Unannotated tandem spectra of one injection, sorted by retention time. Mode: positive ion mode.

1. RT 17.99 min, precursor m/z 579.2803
• 561.5918 : 26
• 560.4036 : 42
• 560.1071 : 27
• 559.2705 : 39
• 558.7281 : 29
• 557.9856 : 23
• 556.2643 : 20
• 543.0221 : 25
• 539.5684 : 46
• 539.2040 : 48
• 538.7805 : 35
• 538.3289 : 19
• 537.0457 : 31
• 531.6837 : 19
• 530.5539 : 28
• 503.8973 : 20
• 497.1533 : 25
• 493.1449 : 100
• 481.1433 : 22
• 480.2000 : 26
• 307.9385 : 22
• 265.1450 : 30

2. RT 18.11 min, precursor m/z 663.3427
• 650.7546 : 3
• 648.3416 : 5
• 647.3223 : 10
• 645.6309 : 6
• 643.4724 : 4
• 638.4326 : 4
• 617.5178 : 9
• 615.6674 : 4
• 608.3102 : 42
• 607.3077 : 100
• 552.2711 : 32
• 551.2629 : 96
• 550.2963 : 30
• 549.2631 : 59
• 496.2321 : 8
• 495.1986 : 18
• 450.2299 : 4
• 449.2032 : 15
• 354.1880 : 4
• 337.1637 : 9
• 336.1733 : 18
• 218.0698 : 4

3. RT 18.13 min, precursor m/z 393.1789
• 376.2916 : 12
• 375.8746 : 7
• 375.2929 : 7
• 374.3159 : 6
• 335.2340 : 13
• 323.2173 : 6
• 321.1018 : 8
• 309.1765 : 8
• 291.2151 : 8
• 279.0430 : 6
• 269.1999 : 47
• 268.1391 : 100
• 267.1215 : 34
• 265.1382 : 6
• 251.1074 : 10
• 249.1845 : 8
• 223.1453 : 8
• 211.0909 : 8
• 209.1172 : 9
• 199.0593 : 10
• 181.1460 : 6
• 149.0460 : 7

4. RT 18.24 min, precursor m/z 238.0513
• 235.9438 : 25
• 228.1506 : 1
• 219.0470 : 3
• 217.9502 : 18
• 213.7689 : 4
• 209.0119 : 2
• 207.9666 : 2
• 207.0410 : 2
• 206.0256 : 100
• 195.9638 : 2
• 193.9285 : 2
• 192.0469 : 7
• 190.8828 : 5
• 175.1258 : 1
• 162.9908 : 1
• 148.1467 : 2
• 133.1462 : 2

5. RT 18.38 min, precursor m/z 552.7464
• 550.6947 : 7
• 523.9994 : 8
• 523.7153 : 9
• 523.4343 : 14
• 522.6926 : 10
• 494.4033 : 6
• 493.4227 : 6
• 493.0935 : 13
• 492.5628 : 8
• 491.8646 : 11
• 491.4724 : 7
• 491.1683 : 10
• 490.8422 : 8
• 490.3146 : 10
• 489.4828 : 6
• 473.9162 : 5
• 473.4154 : 8
• 471.6905 : 6
• 455.1246 : 10
• 362.8576 : 16
• 361.9151 : 100
• 359.9240 : 18

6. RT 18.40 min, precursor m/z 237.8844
• 236.2674 : 8
• 235.9151 : 40
• 234.7719 : 2
• 220.8032 : 2
• 220.2022 : 2
• 218.9656 : 11
• 217.9284 : 40
• 217.1169 : 2
• 216.9510 : 4
• 213.8710 : 4
• 213.0687 : 2
• 212.1825 : 2
• 207.0459 : 8
• 206.0544 : 100
• 204.9592 : 2
• 201.1159 : 2
• 191.9842 : 5
• 191.0225 : 2
• 173.0229 : 3
• 149.1454 : 3
• 140.1468 : 2
• 118.0369 : 2

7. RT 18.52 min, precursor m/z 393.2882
• 376.3499 : 14
• 375.8824 : 4
• 375.2826 : 13
• 374.3300 : 4
• 364.8279 : 4
• 350.8668 : 4
• 335.3010 : 17
• 310.2509 : 4
• 295.2307 : 4
• 279.2563 : 4
• 270.1805 : 7
• 269.1506 : 37
• 268.1377 : 100
• 267.1788 : 22
• 265.1644 : 4
• 251.1971 : 10
• 213.1073 : 5
• 211.1438 : 9
• 199.1166 : 12
• 195.0790 : 4
• 173.0645 : 4
• 171.2205 : 4

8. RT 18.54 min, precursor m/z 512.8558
• 506.1355 : 31
• 505.0094 : 35
• 495.9809 : 40
• 495.2386 : 32
• 495.0242 : 69
• 494.7539 : 32
• 494.4241 : 100
• 493.7727 : 37
• 493.1144 : 65
• 492.1164 : 36
• 491.8722 : 49
• 491.0941 : 41
• 490.2104 : 37
• 489.7309 : 36
• 488.3999 : 43
• 486.1287 : 31
• 485.8475 : 30
• 485.2668 : 36
• 473.1079 : 34
• 471.6782 : 31
• 455.2214 : 60
• 435.2687 : 35

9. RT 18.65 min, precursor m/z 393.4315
• 376.2073 : 16
• 375.2755 : 9
• 374.2338 : 5
• 365.2237 : 4
• 351.1479 : 5
• 336.3269 : 5
• 335.2560 : 17
• 323.1932 : 5
• 291.1412 : 6
• 269.1642 : 26
• 268.1722 : 100
• 267.1639 : 26
• 266.1812 : 6
• 265.1623 : 4
• 253.1213 : 5
• 251.1939 : 12
• 249.0925 : 7
• 227.1443 : 5
• 211.0806 : 7
• 199.0837 : 6
• 185.0768 : 4
• 173.0777 : 5

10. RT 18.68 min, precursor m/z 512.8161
• 506.6739 : 46
• 502.7967 : 68
• 497.6712 : 49
• 495.7844 : 52
• 495.4174 : 45
• 495.1154 : 72
• 494.1469 : 49
• 493.9268 : 51
• 493.0945 : 100
• 492.0203 : 59
• 491.6819 : 60
• 491.2824 : 44
• 487.7984 : 52
• 486.8102 : 99
• 486.4899 : 50
• 486.0822 : 70
• 485.0818 : 54
• 484.3857 : 44
• 474.3004 : 64
• 471.7188 : 51
• 437.1979 : 63
• 435.2063 : 45

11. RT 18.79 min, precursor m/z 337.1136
• 331.1276 : 6
• 293.8323 : 21
• 293.1111 : 3
• 291.8172 : 4
• 278.9400 : 11
• 268.0624 : 3
• 267.0117 : 77
• 265.9506 : 5
• 250.7777 : 4
• 249.9554 : 4
• 249.0337 : 21
• 236.9111 : 4
• 235.9974 : 5
• 231.0543 : 22
• 221.0953 : 13
• 206.1269 : 13
• 205.0909 : 100
• 193.0505 : 4
• 190.0240 : 4
• 189.0097 : 66
• 181.1294 : 4
• 143.0304 : 26

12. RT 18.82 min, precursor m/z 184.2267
• 166.0326 : 5
• 162.0053 : 2
• 159.9646 : 13
• 155.0151 : 5
• 151.9283 : 2
• 142.0757 : 100
• 141.0532 : 1
• 128.0991 : 29
• 124.1389 : 11

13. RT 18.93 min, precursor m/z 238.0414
• 235.9716 : 23
• 219.1828 : 13
• 218.8417 : 7
• 217.9884 : 20
• 217.7747 : 4
• 216.9220 : 4
• 215.7849 : 5
• 214.8895 : 12
• 213.9139 : 5
• 209.0534 : 4
• 207.0698 : 8
• 206.0614 : 100
• 202.2093 : 8
• 198.1467 : 3
• 192.0257 : 6
• 176.9984 : 5
• 161.9280 : 4
• 135.0992 : 4
• 118.1470 : 6
• 115.1392 : 3
• 109.0529 : 7
• 107.1466 : 5

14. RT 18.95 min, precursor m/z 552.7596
• 552.7524 : 16
• 524.9288 : 10
• 524.0478 : 13
• 523.6860 : 17
• 507.8999 : 17
• 506.8038 : 18
• 501.5731 : 11
• 495.3051 : 10
• 494.0529 : 12
• 493.4257 : 11
• 493.0329 : 16
• 491.4479 : 13
• 491.1097 : 12
• 486.1004 : 12
• 479.7009 : 16
• 477.0788 : 14
• 475.9232 : 11
• 474.4661 : 10
• 473.7149 : 11
• 455.2845 : 14
• 362.9018 : 11
• 361.9149 : 100

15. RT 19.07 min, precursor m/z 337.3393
• 321.7133 : 2
• 321.3362 : 2
• 319.2560 : 2
• 303.1788 : 2
• 269.2092 : 2
• 268.0277 : 14
• 267.0389 : 100
• 250.0763 : 6
• 249.0377 : 37
• 232.1227 : 4
• 231.0331 : 31
• 221.1002 : 13
• 216.8345 : 2
• 206.0973 : 19
• 205.0555 : 95
• 203.1454 : 5
• 193.0725 : 3
• 190.1308 : 2
• 190.0324 : 12
• 189.0221 : 71
• 143.0824 : 32
• 115.0877 : 3

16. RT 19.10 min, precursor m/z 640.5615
• 632.1780 : 22
• 631.0846 : 10
• 628.1786 : 10
• 614.1230 : 7
• 612.3232 : 25
• 608.0544 : 12
• 593.6785 : 12
• 591.1250 : 8
• 570.4290 : 13
• 567.5742 : 9
• 528.2687 : 29
• 527.2480 : 74
• 496.5531 : 18
• 444.6836 : 19
• 427.2383 : 18
• 427.0631 : 32
• 414.1204 : 11
• 405.8667 : 7
• 314.1469 : 6
• 214.0283 : 15
• 197.1424 : 17
• 196.0626 : 100

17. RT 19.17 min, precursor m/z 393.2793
• 375.2575 : 8
• 365.3873 : 5
• 335.2171 : 14
• 309.1423 : 4
• 291.2265 : 9
• 280.0243 : 5
• 274.0709 : 5
• 270.1183 : 6
• 269.1711 : 39
• 268.1634 : 100
• 267.2140 : 25
• 253.2104 : 4
• 251.1226 : 9
• 249.1202 : 4
• 227.0830 : 5
• 223.1641 : 4
• 217.1471 : 4
• 215.1691 : 7
• 211.0439 : 5
• 199.0100 : 4
• 195.1002 : 5
• 173.1692 : 4

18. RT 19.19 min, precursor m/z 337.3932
• 334.8044 : 3
• 319.2679 : 3
• 319.0460 : 3
• 318.8109 : 3
• 280.7408 : 3
• 268.0748 : 15
• 267.0685 : 91
• 250.1461 : 6
• 249.0386 : 30
• 232.0180 : 4
• 231.0546 : 20
• 222.0429 : 4
• 221.0000 : 13
• 206.0769 : 20
• 205.0625 : 100
• 203.0180 : 3
• 193.0144 : 6
• 190.0006 : 3
• 189.0422 : 77
• 144.1276 : 3
• 143.0066 : 23
• 115.1262 : 4

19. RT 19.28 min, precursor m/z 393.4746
• 376.1934 : 8
• 375.0844 : 5
• 365.1968 : 4
• 335.2622 : 16
• 323.0813 : 3
• 309.1115 : 7
• 297.2965 : 4
• 291.2250 : 4
• 282.1091 : 3
• 269.1171 : 33
• 268.1350 : 100
• 267.1473 : 23
• 265.0630 : 4
• 253.0007 : 4
• 252.1027 : 4
• 251.1768 : 13
• 223.2020 : 6
• 213.1000 : 3
• 211.0721 : 4
• 199.1235 : 8
• 159.1459 : 4
• 129.0815 : 3

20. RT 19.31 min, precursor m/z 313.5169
• 310.9243 : 68
• 296.2715 : 31
• 287.0223 : 17
• 284.9603 : 27
• 283.0845 : 15
• 273.8967 : 42
• 267.0002 : 25
• 262.7130 : 44
• 258.2571 : 47
• 257.2017 : 83
• 256.0219 : 38
• 241.9596 : 34
• 239.1494 : 13
• 238.9956 : 31
• 228.2094 : 47
• 187.1156 : 16
• 179.0822 : 100
• 154.9400 : 11
• 147.0805 : 17
• 137.1146 : 38
• 124.1003 : 25
• 123.0584 : 50

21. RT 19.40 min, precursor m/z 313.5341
• 310.2363 : 8
• 297.3336 : 29
• 296.8051 : 30
• 296.3309 : 100
• 295.8654 : 34
• 289.7084 : 12
• 286.8382 : 41
• 271.8015 : 15
• 257.2178 : 90
• 256.9429 : 47
• 255.1153 : 45
• 253.1792 : 67
• 245.8034 : 30
• 239.2091 : 36
• 228.0873 : 18
• 227.8989 : 27
• 181.0834 : 26
• 163.1154 : 28
• 151.0834 : 16
• 149.0662 : 19
• 136.9922 : 29
• 117.0075 : 42

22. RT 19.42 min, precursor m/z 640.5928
• 626.1160 : 17
• 623.0530 : 12
• 622.2097 : 12
• 620.5218 : 39
• 617.7357 : 30
• 612.8339 : 11
• 604.8339 : 8
• 593.7357 : 17
• 586.6179 : 59
• 579.3416 : 10
• 579.1486 : 11
• 576.0251 : 20
• 549.7131 : 10
• 549.3430 : 13
• 547.5515 : 8
• 527.1625 : 25
• 526.5530 : 13
• 509.5571 : 13
• 427.1572 : 11
• 214.1342 : 77
• 197.1156 : 23
• 196.1891 : 100

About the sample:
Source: Fungi
Acquired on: amaZon X
Study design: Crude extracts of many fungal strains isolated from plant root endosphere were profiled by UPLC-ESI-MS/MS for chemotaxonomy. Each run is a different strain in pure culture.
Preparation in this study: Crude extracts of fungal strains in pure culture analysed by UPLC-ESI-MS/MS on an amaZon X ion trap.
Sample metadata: setting: root endosphere isolate; material: crude extract of pure fungal culture; method: UPLC-ESI-MS/MS, amaZon X
Study: Metabolomics-based chemotaxonomy of root endophytic fungi - UPLC-ESI-MS/MS dataset
